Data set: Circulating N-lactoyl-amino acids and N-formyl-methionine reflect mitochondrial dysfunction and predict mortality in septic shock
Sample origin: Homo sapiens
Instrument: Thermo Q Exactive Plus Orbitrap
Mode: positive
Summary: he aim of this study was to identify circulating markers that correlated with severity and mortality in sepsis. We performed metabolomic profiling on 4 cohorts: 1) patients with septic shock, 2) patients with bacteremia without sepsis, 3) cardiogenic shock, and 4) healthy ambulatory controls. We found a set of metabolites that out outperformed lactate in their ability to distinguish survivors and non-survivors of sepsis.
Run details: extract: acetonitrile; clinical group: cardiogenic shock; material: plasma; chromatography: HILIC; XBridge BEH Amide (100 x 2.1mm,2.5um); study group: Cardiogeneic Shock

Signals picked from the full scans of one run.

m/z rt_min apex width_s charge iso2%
438.916 6.07 1.8e4 29 - -
462.877 6.10 1.6e4 32 - -
149.082 6.10 1.3e4 11 - -
486.838 6.10 1.2e4 12 - -
236.014 6.10 1.2e4 26 - -
570.846 6.10 1.2e4 21 - -
398.840 6.10 1.2e4 32 - -
528.849 6.10 1.1e4 7 - -
504.888 6.10 1.1e4 11 - -
480.927 6.10 1.0e4 16 - -
227.991 6.10 9.6e3 20 - -
374.962 6.12 1.5e4 40 - -
257.996 6.12 1.3e4 16 - -
120.081 6.12 1.3e4 278 - -
372.887 6.12 1.2e4 33 - -
526.883 6.12 1.2e4 7 - -
396.848 6.12 1.1e4 30 - -
376.941 6.12 1.1e4 13 - -
164.082 6.12 9.4e3 13 - -
486.864 6.14 2.0e4 37 - -
127.075 6.14 1.6e4 32 - -
222.074 6.14 9.8e3 13 - -
376.858 6.14 8.6e3 8 - -
194.079 6.14 8.3e3 12 - -
266.865 6.16 9.8e3 19 - -
344.892 6.18 1.5e4 46 - -
224.881 6.18 1.3e4 25 - -
192.024 6.18 1.0e4 9 - -
326.228 6.21 1.1e4 46 - -
162.951 6.21 9.0e3 12 - -
100.059 6.23 8.6e3 15 - -
227.175 6.25 1.0e4 7 - -
76.076 6.25 1.0e4 25 - -
168.077 6.25 9.1e3 11 - -
419.957 6.27 1.4e4 12 - -
353.010 6.27 1.4e4 9 - -
126.074 6.27 1.2e4 22 - -
180.904 6.27 9.9e3 11 - -
264.955 6.27 8.5e3 12 - -
356.009 6.29 1.9e4 12 - -
